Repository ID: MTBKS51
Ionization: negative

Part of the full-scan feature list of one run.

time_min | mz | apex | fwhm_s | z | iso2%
4.61 | 675.127 | 4.2e1 | 3 | - | -
4.62 | 676.081 | 1.7e2 | 4 | - | -
4.62 | 677.091 | 1.4e2 | 4 | - | -
4.62 | 795.256 | 5.2e1 | 4 | - | -
4.63 | 137.012 | 4.4e1 | 11 | - | -
4.63 | 959.394 | 4.4e1 | 3 | - | -
4.64 | 975.378 | 5.9e1 | 6 | - | -
4.66 | 565.202 | 9.0e1 | 3 | 1 | -
4.66 | 385.119 | 5.1e1 | 3 | - | -
4.68 | 137.011 | 5.2e1 | 45 | - | -
4.68 | 620.128 | 5.0e1 | 4 | - | -
4.69 | 329.144 | 1.4e2 | 4 | - | -
4.70 | 521.209 | 1.8e2 | 4 | - | -
4.70 | 359.152 | 7.7e1 | 4 | - | -
4.70 | 522.206 | 5.0e1 | 4 | - | -
4.71 | 782.311 | 4.1e1 | 3 | - | -
4.76 | 717.291 | 6.7e1 | 5 | - | -
4.78 | 717.280 | 4.9e1 | 9 | - | -
4.79 | 533.170 | 1.3e2 | 5 | - | -
4.80 | 389.126 | 1.4e2 | 2 | - | -
4.80 | 533.176 | 1.1e2 | 5 | - | -
4.80 | 341.116 | 9.0e1 | 3 | - | -
4.87 | 199.099 | 5.7e1 | 3 | - | -
4.88 | 155.108 | 4.3e1 | 4 | - | -
4.89 | 456.008 | 1.3e2 | 7 | - | -
4.90 | 732.067 | 1.7e3 | 4 | 1 | 19
4.90 | 484.002 | 2.4e2 | 7 | - | -
4.90 | 701.134 | 2.0e2 | 3 | - | -
4.90 | 702.127 | 9.7e1 | 5 | - | -
4.90 | 505.138 | 6.5e1 | 2 | - | -
4.90 | 421.999 | 6.3e1 | 9 | - | -
4.90 | 741.080 | 4.7e1 | 3 | - | -
4.90 | 801.108 | 4.4e1 | 5 | - | -
4.90 | 223.045 | 2.0e3 | 3 | - | -
4.90 | 164.045 | 7.1e2 | 4 | - | -
4.90 | 339.075 | 6.6e2 | 3 | 1 | -
4.90 | 224.066 | 6.1e2 | 4 | - | -
4.90 | 703.116 | 4.5e2 | 5 | 1 | -
4.90 | 208.038 | 3.2e2 | 4 | 1 | -
4.90 | 731.063 | 2.5e2 | 8 | - | -
4.90 | 115.004 | 2.1e2 | 4 | - | -
4.90 | 222.057 | 1.4e2 | 4 | - | -
4.90 | 149.026 | 1.3e2 | 9 | 1 | -
4.90 | 649.180 | 1.1e2 | 5 | - | -
4.90 | 165.054 | 1.1e2 | 4 | - | -
4.90 | 1073.156 | 9.4e1 | 4 | - | -
4.90 | 401.127 | 9.3e1 | 6 | - | -
4.90 | 223.420 | 9.1e1 | 2 | - | -
4.90 | 737.076 | 8.1e1 | 5 | 1 | -
4.90 | 147.048 | 6.6e1 | 3 | - | -
4.90 | 1071.136 | 5.6e1 | 4 | - | -
4.90 | 209.046 | 5.4e1 | 5 | - | -
4.90 | 711.147 | 4.4e1 | 5 | - | -
4.90 | 748.069 | 4.3e1 | 5 | - | -
4.91 | 677.139 | 1.4e3 | 4 | 1 | 21
4.91 | 439.000 | 3.2e2 | 5 | - | -
4.91 | 427.105 | 2.9e2 | 5 | 1 | -
4.91 | 179.073 | 2.8e2 | 5 | 1 | -
4.91 | 149.024 | 1.2e2 | 4 | 1 | -
4.91 | 517.142 | 1.2e2 | 4 | 1 | -
4.91 | 561.129 | 7.0e1 | 6 | - | -
4.91 | 395.012 | 7.0e1 | 7 | - | -
4.91 | 163.042 | 6.9e1 | 5 | - | -
4.91 | 728.072 | 6.8e1 | 4 | - | -
4.91 | 178.065 | 6.5e1 | 4 | - | -
4.91 | 463.938 | 5.6e1 | 9 | - | -
4.91 | 695.156 | 3.8e1 | 3 | - | -
4.92 | 445.119 | 6.3e1 | 5 | - | -
4.92 | 1071.157 | 5.4e1 | 5 | - | -
4.92 | 147.045 | 4.7e1 | 5 | - | -
4.92 | 1070.153 | 3.8e1 | 5 | - | -
4.93 | 485.001 | 6.3e1 | 6 | - | -
4.93 | 395.006 | 6.1e1 | 4 | 1 | -
4.93 | 768.034 | 4.4e1 | 6 | - | -
4.93 | 440.994 | 4.2e1 | 5 | - | -
4.94 | 455.044 | 6.2e1 | 7 | - | -
4.98 | 223.055 | 1.0e3 | 4 | - | -
4.98 | 164.047 | 4.7e2 | 5 | - | -
4.98 | 115.003 | 2.4e2 | 4 | - | -
4.98 | 533.170 | 8.1e1 | 6 | - | -
4.98 | 421.993 | 6.0e1 | 4 | - | -
4.99 | 133.014 | 5.2e2 | 4 | - | -
4.99 | 401.133 | 6.6e1 | 4 | - | -
4.99 | 143.953 | 3.7e1 | 5 | - | -
5.00 | 187.943 | 4.5e1 | 6 | - | -
5.02 | 494.078 | 2.0e3 | 3 | 1 | 15
5.02 | 137.009 | 3.7e1 | 10 | - | -
5.06 | 357.139 | 1.2e2 | 5 | 1 | -
5.07 | 519.188 | 5.5e1 | 5 | - | -
5.12 | 416.107 | 6.7e2 | 4 | 1 | -
5.20 | 439.168 | 3.9e1 | 4 | 1 | 15
5.20 | 533.171 | 3.9e1 | 5 | - | -
5.26 | 416.110 | 4.6e1 | 4 | - | -
5.28 | 462.090 | 2.1e3 | 4 | - | -
5.28 | 463.100 | 4.4e2 | 4 | - | -
5.28 | 561.020 | 7.8e1 | 4 | - | -
5.29 | 478.091 | 8.7e2 | 5 | 1 | 17
5.29 | 464.094 | 4.1e2 | 5 | 1 | -
5.32 | 419.142 | 4.8e1 | 5 | - | -
5.35 | 837.330 | 6.5e1 | 5 | 1 | -
5.35 | 821.330 | 5.7e1 | 6 | - | -
5.41 | 500.163 | 5.2e1 | 6 | - | -
5.43 | 591.175 | 6.8e2 | 5 | 1 | 7
5.44 | 736.103 | 4.7e1 | 6 | 1 | -
5.56 | 116.930 | 6.4e1 | 39 | - | -
5.65 | 225.115 | 7.0e1 | 6 | - | -
5.67 | 181.126 | 3.8e1 | 3 | - | -
5.75 | 591.175 | 5.4e2 | 6 | 1 | 8
5.75 | 736.098 | 5.3e1 | 6 | - | -
5.79 | 137.011 | 4.9e1 | 32 | - | -
5.94 | 519.320 | 4.2e1 | 5 | - | -
5.94 | 430.127 | 9.3e1 | 7 | - | -
5.99 | 116.929 | 7.3e1 | 36 | - | -
6.00 | 492.105 | 1.2e3 | 8 | 1 | -
6.00 | 477.113 | 8.1e2 | 6 | - | -
6.00 | 478.110 | 7.2e2 | 6 | 1 | 8
6.00 | 591.023 | 5.5e1 | 8 | - | -
6.00 | 476.101 | 3.2e3 | 6 | - | -
6.02 | 575.033 | 1.0e2 | 4 | - | -
6.02 | 353.111 | 6.2e1 | 6 | - | -
6.03 | 353.105 | 7.9e1 | 6 | - | -
6.04 | 494.107 | 2.2e2 | 8 | - | -
6.13 | 476.115 | 5.5e1 | 3 | - | -
6.18 | 591.174 | 8.3e1 | 9 | - | -
6.19 | 591.181 | 8.8e1 | 10 | - | -
6.30 | 519.326 | 6.7e1 | 6 | - | -
6.78 | 444.144 | 8.5e1 | 11 | - | -
6.85 | 137.011 | 4.8e1 | 46 | - | -
6.89 | 137.009 | 4.6e1 | 7 | - | -
7.09 | 137.011 | 4.8e1 | 22 | - | -
7.16 | 116.929 | 9.0e1 | 62 | - | -
7.42 | 137.009 | 4.3e1 | 4 | - | -
7.47 | 137.011 | 4.7e1 | 68 | - | -
8.05 | 115.922 | 3.8e1 | 29 | - | -
8.72 | 137.011 | 3.7e1 | 23 | - | -
8.74 | 115.924 | 4.1e1 | 4 | - | -
8.86 | 115.922 | 4.2e1 | 11 | - | -
8.95 | 530.093 | 1.5e2 | 14 | - | -
9.14 | 137.011 | 3.7e1 | 22 | - | -
9.31 | 530.090 | 7.2e1 | 9 | - | -
9.52 | 125.876 | 3.9e1 | 29 | - | -
9.88 | 137.011 | 3.7e1 | 29 | - | -
9.96 | 125.877 | 3.9e1 | 28 | - | -
10.34 | 115.922 | 5.3e1 | 86 | - | -
10.84 | 137.010 | 4.1e1 | 31 | - | -
11.41 | 265.152 | 5.2e1 | 11 | - | -
11.42 | 137.012 | 3.7e1 | 15 | - | -
11.70 | 265.151 | 4.9e1 | 11 | - | -
11.85 | 265.152 | 4.0e1 | 8 | - | -
12.17 | 115.922 | 7.2e1 | 87 | - | -
12.49 | 485.281 | 3.7e1 | 5 | - | -
12.55 | 311.175 | 4.6e1 | 3 | - | -
12.64 | 311.170 | 5.6e1 | 5 | - | -
12.75 | 115.921 | 7.4e1 | 32 | - | -
13.08 | 485.287 | 6.4e1 | 32 | - | -
13.16 | 134.896 | 3.8e1 | 28 | - | -
13.17 | 405.272 | 4.3e1 | 10 | - | -
13.34 | 117.927 | 4.1e1 | 7 | - | -
13.37 | 485.289 | 6.7e1 | 34 | - | -
13.46 | 134.897 | 4.3e1 | 18 | - | -
13.49 | 117.930 | 4.0e1 | 16 | - | -
13.59 | 100.934 | 5.5e1 | 35 | - | -
13.76 | 485.282 | 4.7e1 | 6 | - | -
13.83 | 485.297 | 3.8e1 | 6 | - | -
13.96 | 485.291 | 3.7e1 | 12 | - | -
14.17 | 117.931 | 3.8e1 | 5 | - | -
14.27 | 325.194 | 3.7e1 | 8 | - | -
14.55 | 117.929 | 4.7e1 | 36 | - | -
14.55 | 325.190 | 4.3e1 | 6 | - | -
14.58 | 134.894 | 5.4e1 | 7 | - | -
14.65 | 405.278 | 3.9e1 | 6 | - | -
14.80 | 134.897 | 8.5e1 | 42 | - | -
14.88 | 144.926 | 3.8e1 | 10 | - | -
14.90 | 125.930 | 4.1e1 | 22 | - | -
14.93 | 144.922 | 3.7e1 | 4 | - | -
15.02 | 200.858 | 4.2e1 | 7 | - | -
15.02 | 293.184 | 4.1e1 | 26 | - | -
15.04 | 325.189 | 5.4e1 | 28 | - | -
15.04 | 199.855 | 6.5e1 | 10 | - | -
15.06 | 144.925 | 5.0e1 | 9 | - | -
15.08 | 405.274 | 8.7e1 | 24 | - | -
15.11 | 125.929 | 4.3e1 | 4 | - | -
15.16 | 216.857 | 4.1e1 | 6 | - | -
15.20 | 200.857 | 6.4e1 | 11 | - | -
15.20 | 136.893 | 4.4e1 | 27 | - | -
15.22 | 395.263 | 6.1e1 | 7 | - | -
15.23 | 293.186 | 4.8e1 | 7 | - | -
15.25 | 325.191 | 3.8e1 | 3 | - | -
15.26 | 293.179 | 5.0e1 | 3 | - | -
15.28 | 125.930 | 4.5e1 | 38 | - | -
15.30 | 101.931 | 3.9e1 | 13 | - | -
15.36 | 116.925 | 3.8e2 | 115 | - | -
15.36 | 325.188 | 4.7e1 | 19 | - | -
15.37 | 136.895 | 4.1e1 | 13 | - | -
15.38 | 405.272 | 1.2e2 | 16 | - | -
15.39 | 114.937 | 3.7e1 | 51 | - | -
15.41 | 293.184 | 3.9e1 | 12 | - | -
15.52 | 199.851 | 8.2e1 | 6 | - | -
15.56 | 117.928 | 9.8e1 | 76 | - | -
15.58 | 101.935 | 3.9e1 | 6 | - | -
